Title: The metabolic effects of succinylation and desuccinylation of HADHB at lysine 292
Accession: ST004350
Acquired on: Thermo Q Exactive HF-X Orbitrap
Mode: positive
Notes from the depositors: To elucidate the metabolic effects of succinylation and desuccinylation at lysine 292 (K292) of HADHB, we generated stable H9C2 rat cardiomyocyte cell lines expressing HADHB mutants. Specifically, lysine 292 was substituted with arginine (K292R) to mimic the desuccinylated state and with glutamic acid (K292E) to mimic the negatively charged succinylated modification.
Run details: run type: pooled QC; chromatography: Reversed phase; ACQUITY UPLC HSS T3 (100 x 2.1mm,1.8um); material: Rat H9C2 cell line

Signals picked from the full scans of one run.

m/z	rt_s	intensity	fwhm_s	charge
283.175	158	1.9e7	5	1
300.202	158	2.4e7	5	1
305.156	159	3.9e7	6	2
154.991	159	1.2e7	167	-
180.102	160	1.6e7	5	1
298.096	161	3.9e8	5	1
136.062	161	6.1e7	5	1
114.092	163	5.6e7	8	1
290.151	163	3.5e7	6	2
379.216	163	1.6e7	5	3
341.406	167	1.0e7	6	-
621.447	168	1.1e8	8	-
621.196	168	7.9e7	9	2
709.935	168	6.0e7	9	-
710.077	168	6.0e7	9	-
130.159	168	3.9e7	7	1
621.821	168	3.0e7	8	-
710.504	168	1.6e7	10	-
828.261	168	1.3e7	9	-
828.095	168	1.1e7	9	3
621.322	169	1.0e8	9	-
621.572	169	8.1e7	8	-
709.793	169	4.4e7	8	1
710.219	169	4.4e7	9	-
710.361	169	2.9e7	8	-
552.397	169	1.5e7	10	-
552.508	169	1.4e7	8	-
552.285	169	1.1e7	8	3
621.069	170	3.0e7	9	1
431.711	170	1.1e7	5	2
344.228	170	3.8e7	6	1
709.651	170	1.7e7	8	1
327.201	170	1.6e7	6	1
349.182	170	1.3e7	6	1
621.946	171	1.4e7	11	-
198.097	173	4.6e8	6	1
195.088	173	1.6e8	6	1
431.227	175	2.3e7	5	-
431.027	175	2.1e7	5	1
431.426	175	1.6e7	5	-
388.253	181	4.4e7	6	1
110.020	181	3.4e7	243	-
371.227	181	1.2e7	6	1
393.209	181	1.1e7	6	1
432.279	190	3.7e7	6	1
180.102	193	1.9e7	5	1
338.196	195	1.4e7	5	2
241.110	195	1.0e7	7	2
476.308	198	2.2e7	6	1
233.095	198	1.6e7	7	1
276.127	206	1.0e8	6	1
520.331	206	1.3e7	6	1
353.117	213	3.0e8	9	1
160.043	213	1.4e7	10	-
375.098	213	1.0e7	9	1
472.608	214	1.3e7	6	3
122.060	221	2.9e7	5	1
204.105	228	1.1e7	5	1
83.061	228	1.2e8	78	-
355.063	235	3.8e7	11	-
309.126	237	1.7e8	6	1
165.102	240	1.8e7	6	1
281.006	246	4.6e8	7	1
218.211	246	1.4e7	7	1
243.088	248	5.9e7	5	1
190.071	249	1.5e7	5	1
333.148	249	2.4e7	5	1
456.127	252	9.9e6	8	1
163.133	254	5.0e7	20	1
290.143	257	1.2e7	5	1
331.206	266	4.5e7	4	1
152.016	274	2.0e8	5	1
193.043	274	1.5e7	5	1
304.157	282	2.9e7	5	1
335.106	282	3.3e7	6	1
160.043	282	3.1e7	6	1
176.070	282	2.0e7	6	1
197.081	286	3.9e7	4	1
472.156	288	3.3e7	5	1
230.175	289	1.0e7	5	1
367.131	291	1.8e7	5	1
102.034	294	3.2e7	215	-
188.164	295	2.5e7	4	1
216.195	296	1.5e7	4	1
83.061	297	1.5e8	30	-
246.243	299	1.6e7	9	1
101.060	306	1.1e7	15	1
144.138	309	1.4e7	4	-
83.061	310	1.4e8	9	-
244.190	311	1.3e8	4	1
226.181	311	1.3e8	4	1
266.173	311	2.1e7	4	1
198.186	311	1.8e7	4	1
195.138	315	1.1e7	7	1
179.063	315	1.2e7	4	1
163.039	318	1.6e7	10	1
528.237	321	2.8e7	4	1
246.151	323	4.1e7	8	1
558.232	324	1.7e7	4	1
251.128	325	1.4e7	4	1
377.297	329	2.3e7	4	-
378.302	329	1.0e7	4	1
228.149	337	3.2e7	5	1
87.045	337	2.2e7	5	1
205.143	337	1.7e7	7	1
227.126	337	1.1e7	6	1
274.274	338	9.1e8	10	1
318.300	341	5.8e8	12	1
112.018	342	2.8e7	84	-
199.001	342	1.0e7	75	-
362.326	342	1.8e8	11	1
111.021	342	6.7e7	84	-
230.248	342	3.8e7	14	1
192.138	343	1.7e7	5	1
343.295	343	1.1e7	5	-
406.351	344	4.2e7	12	1
166.123	344	1.2e7	4	-
83.061	345	1.7e8	62	-
290.269	345	1.5e7	14	1
450.378	345	1.1e7	13	1
211.169	346	1.3e7	7	1
193.159	346	1.1e7	6	1
95.086	346	1.0e7	8	-
228.195	347	2.3e8	6	1
250.178	347	1.5e7	6	1
229.179	347	1.1e7	6	1
260.168	350	1.3e7	10	1
216.195	351	4.2e7	4	1
131.534	351	1.8e7	70	-
342.191	351	1.1e7	3	1
145.065	351	1.1e7	3	-
158.154	352	3.8e7	5	1
80.050	352	1.0e7	44	-
223.064	354	3.7e8	4	-
224.063	354	6.5e7	4	-
264.090	354	3.6e7	4	-
225.060	354	3.5e7	4	-
248.059	354	2.0e7	4	-
225.042	354	1.6e7	4	-
250.038	354	9.9e6	4	-
285.088	355	1.1e7	5	1
225.196	357	3.7e7	3	1
255.159	357	1.4e7	4	-
244.264	357	1.0e7	18	-
292.234	358	6.3e8	3	1
291.228	358	4.7e7	4	-
333.260	358	2.1e7	4	1
288.289	358	8.0e7	13	1
359.287	359	7.0e8	5	1
377.297	359	6.2e8	5	1
825.634	359	4.1e8	4	1
430.346	359	2.0e8	6	1
358.281	359	1.9e8	5	-
842.663	359	8.9e7	5	1
395.308	359	5.2e7	5	1
807.624	359	3.8e7	4	1
342.190	359	2.7e7	4	1
145.065	359	2.1e7	5	1
341.279	359	1.7e7	5	1
376.292	359	1.6e7	6	-
91.735	359	1.2e7	4	-
824.629	359	1.2e7	4	-
172.169	367	3.2e7	4	1
431.205	371	1.2e7	6	-
297.133	372	4.6e7	6	1
402.241	372	1.3e7	4	1
415.212	373	1.7e7	5	1
235.169	373	1.3e7	6	1
253.180	373	1.2e7	5	1
302.306	376	3.6e7	8	1
403.360	376	4.0e7	16	1
327.008	377	2.9e7	6	1
98.984	377	1.6e7	7	-
140.011	377	1.3e7	7	-
436.227	378	2.5e7	5	1
746.557	378	1.5e7	12	-
466.329	378	9.9e6	46	-
133.065	381	1.7e7	6	1
310.164	382	1.7e8	5	1
431.205	382	1.8e7	6	1
203.107	382	1.2e7	4	-
178.123	382	1.2e7	5	1
293.138	383	2.7e8	5	1
145.065	383	2.0e8	5	1
468.309	383	1.1e8	6	1
163.075	383	4.4e7	5	-
233.118	383	4.2e7	4	1
205.086	383	3.4e7	5	1
205.123	383	2.7e7	5	1
315.119	383	1.9e7	5	1
415.212	384	4.7e8	6	1
432.240	384	1.3e8	6	1
135.081	384	4.6e7	6	1
281.137	384	2.3e7	6	1
460.270	384	1.8e7	6	1
437.193	384	1.8e7	6	1
91.055	384	1.7e7	7	1
846.443	384	1.2e7	4	1
453.165	384	1.0e7	5	1
492.306	384	1.0e7	10	1
